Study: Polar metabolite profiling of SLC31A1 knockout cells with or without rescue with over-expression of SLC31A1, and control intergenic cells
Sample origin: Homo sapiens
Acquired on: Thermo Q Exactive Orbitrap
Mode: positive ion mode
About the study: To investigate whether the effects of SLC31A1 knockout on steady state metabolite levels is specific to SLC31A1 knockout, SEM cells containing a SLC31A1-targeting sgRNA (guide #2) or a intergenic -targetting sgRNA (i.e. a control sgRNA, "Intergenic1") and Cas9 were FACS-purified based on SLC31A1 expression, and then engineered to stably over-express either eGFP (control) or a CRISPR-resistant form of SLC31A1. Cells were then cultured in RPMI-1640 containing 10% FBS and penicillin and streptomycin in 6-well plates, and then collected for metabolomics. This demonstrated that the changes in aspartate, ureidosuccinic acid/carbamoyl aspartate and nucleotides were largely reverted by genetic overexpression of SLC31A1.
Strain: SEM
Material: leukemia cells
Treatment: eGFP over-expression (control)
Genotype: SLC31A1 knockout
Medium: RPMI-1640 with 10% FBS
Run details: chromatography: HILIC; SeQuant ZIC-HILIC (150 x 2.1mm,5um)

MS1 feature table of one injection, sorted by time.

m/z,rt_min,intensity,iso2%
149.060,5.05,7.9e5,-
217.140,5.05,6.9e5,-
158.090,5.05,6.4e5,-
534.953,5.05,3.8e5,-
114.073,5.05,3.7e5,-
167.083,5.05,3.2e5,-
351.010,5.05,2.9e5,-
132.065,5.05,2.3e5,-
152.108,5.08,5.7e5,-
140.079,5.08,5.6e5,-
199.116,5.08,5.3e5,-
207.113,5.08,4.5e5,-
169.084,5.08,4.1e5,-
121.078,5.08,2.3e5,-
190.086,5.10,6.1e5,-
812.979,5.10,4.2e5,-
120.086,5.10,3.7e5,-
129.110,5.10,2.8e5,-
168.093,5.13,2.9e5,-
134.071,5.13,2.6e5,-
158.112,5.13,2.3e5,-
123.080,5.16,9.0e5,-
120.102,5.16,4.1e5,-
195.076,5.16,3.3e5,-
129.100,5.16,2.5e5,-
176.124,5.16,2.3e5,-
176.122,5.18,4.9e5,-
142.061,5.18,4.7e5,-
111.092,5.21,1.3e6,-
152.082,5.21,1.3e6,-
228.159,5.21,1.1e6,-
170.118,5.21,8.2e5,-
836.916,5.21,8.1e5,-
419.965,5.21,8.1e5,-
184.073,5.21,8.0e5,-
393.286,5.21,3.3e5,-
364.990,5.21,3.1e5,-
166.097,5.21,2.7e5,-
182.190,5.26,5.6e5,-
413.983,5.26,3.4e5,-
86.096,5.29,1.3e6,-
304.051,5.32,5.3e5,-
811.977,5.34,1.2e6,-
378.969,5.34,6.0e5,-
202.071,5.34,3.6e5,-
92.110,5.45,3.0e6,-
155.062,5.45,7.2e5,-
611.002,5.47,3.7e5,-
243.061,5.50,8.4e5,-
417.004,5.50,6.7e5,-
198.087,5.53,2.0e6,-
398.977,5.53,1.1e6,-
403.006,5.53,5.5e5,-
160.043,5.53,4.7e5,-
869.945,5.53,4.5e5,-
187.225,5.53,3.5e5,-
528.074,5.53,3.0e5,-
109.040,5.53,2.4e5,-
345.087,5.55,1.8e6,-
215.066,5.55,1.8e6,-
112.052,5.55,5.4e5,-
146.081,5.55,3.9e5,-
226.132,5.55,3.5e5,-
335.007,5.55,3.2e5,-
86.093,5.55,3.1e5,-
155.045,5.55,3.0e5,-
214.071,5.55,2.7e5,-
233.039,5.55,2.6e5,-
144.022,5.55,2.5e5,-
132.091,5.55,2.5e5,-
346.161,5.55,2.3e5,-
255.043,5.58,1.8e6,-
140.082,5.58,1.1e6,-
179.056,5.58,9.3e5,-
133.099,5.58,8.4e5,-
86.060,5.58,7.0e5,-
180.146,5.58,6.9e5,-
148.060,5.58,6.6e5,-
139.124,5.58,5.1e5,-
185.056,5.58,4.7e5,-
144.102,5.58,4.5e5,-
102.066,5.58,3.8e5,-
201.123,5.58,3.5e5,-
89.071,5.58,3.5e5,-
103.955,5.58,3.3e5,-
269.124,5.58,3.2e5,-
174.112,5.58,3.2e5,-
338.019,5.58,3.2e5,-
82.053,5.58,3.2e5,-
206.066,5.58,3.0e5,-
139.098,5.58,3.0e5,-
245.113,5.58,3.0e5,-
224.103,5.58,2.9e5,-
294.155,5.58,2.8e5,-
145.097,5.58,2.6e5,-
130.063,5.58,2.6e5,-
138.116,5.61,2.9e6,-
209.092,5.61,2.5e6,-
131.082,5.61,2.4e6,-
173.128,5.61,1.7e6,-
192.065,5.61,8.0e5,-
99.055,5.61,5.4e5,-
136.076,5.61,3.5e5,-
420.957,5.61,3.4e5,-
186.087,5.61,3.2e5,-
287.087,5.61,2.9e5,-
182.048,5.61,2.7e5,-
168.113,5.61,2.3e5,-
290.134,5.61,2.3e5,-
132.095,5.63,7.3e5,-
201.052,5.63,5.5e5,-
139.125,5.63,4.6e5,-
148.087,5.63,3.1e5,-
86.094,5.63,2.8e5,-
104.071,5.66,2.6e6,-
289.137,5.66,1.5e6,-
199.180,5.66,7.3e5,-
202.180,5.66,6.8e5,-
186.076,5.66,6.5e5,-
187.144,5.66,5.0e5,-
233.915,5.66,5.0e5,-
144.065,5.66,4.8e5,-
235.913,5.66,4.5e5,-
227.139,5.66,4.3e5,-
373.169,5.66,3.8e5,-
132.143,5.66,3.6e5,-
120.044,5.66,2.9e5,-
135.067,5.66,2.3e5,-
139.112,5.66,2.2e5,-
73.076,5.69,2.8e6,-
301.049,5.69,2.8e6,-
98.071,5.69,2.1e6,-
101.071,5.69,1.5e6,-
97.076,5.69,1.1e6,-
180.077,5.69,9.9e5,-
434.936,5.69,8.8e5,-
217.097,5.69,5.5e5,-
117.066,5.69,4.5e5,-
156.077,5.69,4.4e5,-
165.077,5.69,3.6e5,-
150.103,5.69,3.5e5,-
169.134,5.69,3.1e5,-
181.108,5.69,2.9e5,-
116.107,5.69,2.7e5,-
245.077,5.69,2.6e5,-
144.081,5.69,2.6e5,-
208.064,5.71,5.0e5,-
852.889,5.71,3.7e5,-
301.137,5.71,2.9e5,-
155.093,5.71,2.9e5,-
836.916,5.74,1.5e6,29
284.070,5.74,1.4e6,-
134.117,5.74,1.1e6,-
122.071,5.74,1.0e6,-
76.076,5.74,8.2e5,-
114.055,5.74,4.8e5,-
790.624,5.74,4.2e5,-
126.102,5.74,3.6e5,-
204.113,5.74,3.4e5,-
747.573,5.74,2.9e5,-
171.124,5.74,2.6e5,-
204.115,5.74,2.5e5,-
199.108,5.74,2.3e5,-
125.090,5.74,2.2e5,-
188.092,5.76,3.1e6,-
788.617,5.76,2.8e6,-
239.139,5.76,2.5e6,-
234.077,5.76,2.0e6,9
786.601,5.76,1.6e6,-
139.050,5.76,1.4e6,-
732.555,5.76,1.0e6,-
169.061,5.76,9.2e5,-
311.119,5.76,7.8e5,-
703.575,5.76,7.6e5,-
216.098,5.76,7.0e5,-
200.103,5.76,6.4e5,-
734.569,5.76,5.7e5,-
266.088,5.76,4.5e5,-
520.509,5.76,4.0e5,-
134.081,5.76,3.8e5,-
175.087,5.76,3.7e5,-
813.685,5.76,3.5e5,-
332.147,5.76,3.1e5,-
459.975,5.76,2.7e5,-
768.554,5.76,2.6e5,-
630.050,5.76,2.5e5,-
383.218,5.76,2.3e5,-
185.165,5.79,1.3e6,-
217.118,5.79,1.2e6,-
706.538,5.79,3.5e5,-
204.133,5.79,3.1e5,-
269.099,5.79,2.8e5,-
774.601,5.79,2.8e5,-
112.112,5.79,2.6e5,-
124.039,5.79,2.6e5,-
284.099,5.79,2.5e5,-
212.103,5.82,3.2e5,-
112.039,5.82,3.1e5,-
240.142,5.84,3.3e5,-
400.244,5.84,2.9e5,-
763.603,5.84,2.4e5,-
112.051,5.87,1.7e6,-
106.086,5.87,1.2e6,-
137.082,5.87,1.1e6,-
130.086,5.87,9.6e5,-
136.087,5.87,8.7e5,-
151.098,5.87,8.2e5,-
125.082,5.87,7.9e5,-
193.108,5.87,4.8e5,-
142.086,5.87,4.7e5,-
450.934,5.87,3.7e5,-
466.908,5.87,3.4e5,-
169.108,5.87,3.2e5,-
191.093,5.87,3.2e5,-
811.604,5.87,3.0e5,-
206.103,5.87,2.4e5,-
118.069,5.87,2.2e5,-
789.620,5.90,1.5e6,-
118.051,5.90,6.5e5,-
158.045,5.90,4.7e5,-
118.075,5.90,4.2e5,-
354.337,5.90,4.0e5,-
704.579,5.90,3.9e5,-
164.067,5.90,3.5e5,-
456.918,5.90,2.3e5,-
85.076,5.92,1.5e6,-
103.087,5.92,8.9e5,-
116.071,5.92,7.2e5,-
132.109,5.92,6.0e5,-
118.098,5.92,3.2e5,-
300.121,5.92,2.7e5,-
132.097,5.95,1.6e6,-
118.120,5.95,1.1e6,-
168.090,5.95,6.3e5,-
758.570,5.95,5.7e5,-
86.099,5.95,5.6e5,-
294.054,5.95,5.4e5,-
810.601,5.95,5.3e5,-
127.061,5.95,5.2e5,-
123.040,5.95,5.0e5,-
244.191,5.95,4.5e5,-
733.558,5.95,4.4e5,-
118.094,5.95,4.4e5,-
808.585,5.95,3.7e5,-
200.164,5.95,2.9e5,-
118.102,5.95,2.9e5,-
211.169,5.95,2.5e5,-
132.113,5.95,2.5e5,-
336.326,5.95,2.4e5,-
209.103,5.95,2.4e5,-
127.073,5.98,8.1e5,-
195.088,5.98,5.4e5,-
184.073,5.98,5.1e5,-
132.142,5.98,4.8e5,-
250.051,5.98,4.4e5,-
138.122,5.98,4.1e5,-
87.093,5.98,2.9e5,-
812.615,5.98,2.9e5,-
198.112,5.98,2.5e5,-
233.113,5.98,2.5e5,-
74.087,5.98,2.5e5,-
145.049,5.98,2.4e5,-
118.081,6.00,1.6e6,-
154.061,6.00,9.1e5,-
118.093,6.00,9.1e5,-
110.071,6.00,7.7e5,-
118.078,6.00,6.0e5,-
139.124,6.00,5.2e5,-
118.072,6.00,5.2e5,-
118.076,6.00,5.0e5,-
86.099,6.00,5.0e5,-
234.134,6.00,4.5e5,-
167.093,6.00,3.8e5,-
115.087,6.00,3.6e5,-
175.098,6.00,3.4e5,-
144.138,6.00,2.8e5,-
132.085,6.00,2.7e5,-
100.076,6.00,2.6e5,-
154.072,6.00,2.4e5,-
130.159,6.03,2.5e6,-
436.143,6.03,1.2e6,-
91.107,6.03,6.3e5,-
207.124,6.03,5.1e5,-
203.081,6.03,5.0e5,-
80.049,6.03,4.4e5,-
163.079,6.03,3.2e5,-
132.093,6.03,3.0e5,-
782.569,6.03,2.8e5,-
138.103,6.03,2.5e5,-
284.070,6.06,1.9e6,-
235.165,6.06,1.7e6,-
217.082,6.06,1.7e6,-
132.098,6.06,1.4e6,-
408.972,6.06,7.5e5,-
138.066,6.06,4.3e5,-
127.087,6.06,3.9e5,-
804.944,6.06,3.7e5,-
759.573,6.06,3.3e5,-
212.164,6.06,3.2e5,-
784.585,6.06,3.2e5,-
140.068,6.06,3.1e5,-
814.632,6.06,2.7e5,-
735.573,6.06,2.5e5,-
746.605,6.06,2.4e5,-
125.107,6.06,2.4e5,-
119.083,6.08,2.0e6,-
370.234,6.08,6.8e5,-
119.093,6.08,5.6e5,-
214.180,6.08,3.7e5,-
118.090,6.11,3.0e6,-
118.092,6.11,1.3e6,-
118.052,6.11,9.0e5,-
118.096,6.11,4.8e5,-
150.065,6.11,4.5e5,-
118.100,6.11,4.5e5,-
136.097,6.11,4.3e5,-
118.080,6.13,9.6e5,-
184.108,6.13,5.7e5,-
215.139,6.13,5.6e5,-
123.066,6.13,3.5e5,-
132.064,6.13,2.9e5,-
353.325,6.13,2.4e5,-
102.055,6.16,2.9e6,-
119.083,6.16,1.7e6,-
102.128,6.16,1.1e6,-
155.107,6.16,3.7e5,-
129.104,6.16,2.7e5,-
228.196,6.19,2.6e6,-
90.066,6.19,1.6e6,-
126.066,6.19,5.7e5,-
309.065,6.19,5.3e5,-
248.149,6.19,4.8e5,-
114.066,6.19,4.3e5,-
149.082,6.19,3.9e5,-
218.066,6.19,3.6e5,-
131.162,6.19,2.6e5,-
257.150,6.19,2.6e5,-
239.086,6.21,2.6e6,-
255.060,6.21,2.9e5,-
237.196,6.24,4.4e5,-
171.028,6.24,3.5e5,-
193.134,6.24,3.0e5,-
217.104,6.27,1.4e6,-
226.180,6.27,7.6e5,-
159.069,6.27,5.4e5,-
102.066,6.27,4.8e5,-
201.135,6.27,3.1e5,-
229.199,6.29,4.2e5,-
260.124,6.29,2.5e5,-
185.065,6.32,2.4e6,-
164.092,6.32,2.2e6,-
145.072,6.32,2.0e6,-
114.091,6.32,1.4e6,-
139.087,6.32,3.6e5,-
73.040,6.32,2.3e5,-
159.023,6.32,2.2e5,-
203.103,6.35,3.0e6,-
118.123,6.35,2.8e6,-
183.076,6.35,8.8e5,-
311.119,6.35,8.5e5,-
282.120,6.35,7.7e5,-
140.044,6.35,7.3e5,-
107.065,6.35,5.9e5,-
144.081,6.35,5.7e5,-
156.067,6.35,4.7e5,-
313.176,6.35,3.3e5,-
158.068,6.37,2.6e6,-
155.069,6.37,2.4e6,-
112.087,6.37,2.1e6,-
146.060,6.37,1.2e6,-
113.071,6.37,1.1e6,-
563.027,6.37,8.1e5,-
157.072,6.37,7.6e5,-
137.045,6.37,7.4e5,-
118.065,6.37,7.1e5,-
159.091,6.37,6.9e5,-
418.962,6.37,6.9e5,-
352.321,6.37,6.5e5,-
163.098,6.37,4.9e5,-
155.075,6.37,4.2e5,-
121.069,6.37,4.1e5,-
179.093,6.37,4.0e5,-
132.081,6.37,3.6e5,-
109.101,6.37,3.3e5,-
165.113,6.37,3.3e5,-
459.976,6.37,3.2e5,-
858.898,6.37,3.1e5,-
116.045,6.37,3.0e5,-
254.102,6.37,2.8e5,-
87.026,6.37,2.4e5,-
142.097,6.40,1.3e6,-
178.123,6.40,4.8e5,-
151.058,6.40,4.0e5,-
167.081,6.40,3.1e5,-
129.104,6.40,2.9e5,-
172.072,6.43,1.8e6,-
156.079,6.43,3.9e5,-
150.066,6.43,3.6e5,-
173.056,6.43,3.1e5,-
155.045,6.43,2.9e5,-
